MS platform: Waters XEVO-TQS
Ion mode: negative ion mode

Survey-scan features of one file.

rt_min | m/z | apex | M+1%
11.70 | 175.221 | 1.1e6 | -
11.70 | 216.514 | 7.0e5 | -
11.70 | 259.215 | 6.8e5 | -
11.70 | 167.795 | 6.4e5 | -
11.74 | 336.868 | 7.4e5 | -
11.79 | 172.980 | 4.3e6 | -
11.79 | 173.044 | 3.2e6 | -
11.79 | 94.936 | 2.3e6 | -
11.79 | 173.172 | 2.2e6 | -
11.79 | 95.256 | 1.9e6 | -
11.79 | 166.642 | 1.5e6 | -
11.79 | 167.090 | 1.1e6 | -
11.79 | 132.966 | 9.7e5 | -
11.79 | 173.877 | 8.2e5 | -
11.79 | 178.934 | 6.8e5 | -
11.79 | 336.740 | 6.8e5 | -
11.83 | 117.217 | 2.5e6 | -
11.83 | 336.676 | 1.4e6 | -
11.83 | 175.093 | 1.0e6 | -
11.83 | 95.320 | 8.5e5 | -
11.83 | 155.310 | 7.9e5 | -
11.83 | 154.478 | 6.6e5 | -
11.83 | 190.778 | 5.8e5 | -
11.83 | 208.640 | 5.7e5 | -
11.88 | 117.281 | 2.3e6 | -
11.88 | 66.125 | 1.3e6 | -
11.88 | 336.420 | 1.1e6 | -
11.88 | 197.244 | 1.0e6 | -
11.88 | 305.180 | 1.0e6 | -
11.88 | 195.004 | 1.0e6 | -
11.88 | 167.282 | 9.4e5 | -
11.88 | 174.581 | 8.1e5 | -
11.88 | 304.860 | 7.2e5 | -
11.88 | 298.970 | 6.2e5 | -
11.88 | 61.771 | 5.6e5 | -
11.88 | 178.806 | 5.4e5 | -
11.92 | 117.089 | 2.2e6 | -
11.92 | 174.901 | 2.1e6 | -
11.92 | 167.218 | 1.4e6 | -
11.92 | 195.132 | 1.2e6 | -
11.92 | 61.835 | 7.6e5 | -
11.92 | 336.292 | 4.3e5 | -
11.96 | 116.961 | 2.7e6 | -
11.96 | 116.833 | 2.0e6 | -
11.96 | 154.670 | 1.7e6 | -
11.96 | 166.898 | 1.4e6 | -
11.96 | 232.839 | 1.1e6 | -
11.96 | 336.932 | 7.9e5 | -
11.96 | 121.954 | 6.2e5 | -
11.96 | 168.051 | 5.7e5 | -
11.96 | 266.961 | 4.3e5 | -
12.01 | 336.484 | 5.4e5 | -
12.01 | 119.265 | 5.3e5 | -
12.01 | 165.042 | 5.2e5 | -
12.01 | 135.079 | 5.0e5 | -
12.05 | 173.172 | 2.5e6 | -
12.05 | 118.881 | 1.5e6 | -
12.05 | 173.300 | 1.4e6 | -
12.05 | 141.289 | 1.2e6 | -
12.05 | 197.116 | 1.1e6 | -
12.05 | 194.812 | 8.9e5 | -
12.05 | 157.039 | 5.8e5 | -
12.05 | 259.087 | 5.6e5 | -
12.05 | 424.952 | 3.5e5 | -
12.10 | 117.025 | 2.5e6 | -
12.10 | 154.606 | 1.7e6 | -
12.10 | 166.514 | 1.4e6 | -
12.10 | 194.619 | 1.0e6 | -
12.10 | 232.711 | 8.0e5 | -
12.10 | 257.103 | 4.8e5 | -
12.14 | 156.847 | 1.8e6 | -
12.14 | 94.680 | 1.5e6 | -
12.14 | 66.189 | 1.2e6 | -
12.14 | 196.732 | 1.2e6 | -
12.14 | 122.146 | 9.9e5 | -
12.14 | 194.491 | 8.1e5 | -
12.14 | 156.783 | 6.3e5 | -
12.14 | 232.519 | 4.9e5 | -
12.18 | 217.027 | 2.1e6 | -
12.18 | 217.091 | 1.6e6 | -
12.18 | 217.155 | 1.3e6 | -
12.18 | 197.180 | 1.2e6 | -
12.18 | 155.246 | 1.1e6 | -
12.23 | 59.338 | 3.0e6 | -
12.23 | 116.769 | 1.7e6 | -
12.23 | 175.349 | 9.4e5 | -
12.23 | 255.310 | 8.0e5 | -
12.23 | 221.060 | 6.8e5 | -
12.23 | 387.248 | 5.4e5 | -
12.23 | 173.813 | 4.9e5 | -
12.23 | 119.073 | 4.8e5 | -
12.27 | 172.724 | 2.2e6 | -
12.27 | 172.660 | 2.1e6 | -
12.27 | 220.996 | 1.3e6 | -
12.31 | 154.990 | 2.7e6 | -
12.31 | 140.841 | 2.0e6 | -
12.31 | 174.965 | 1.4e6 | -
12.31 | 172.404 | 1.4e6 | -
12.31 | 154.670 | 1.1e6 | -
12.31 | 200.958 | 6.1e5 | -
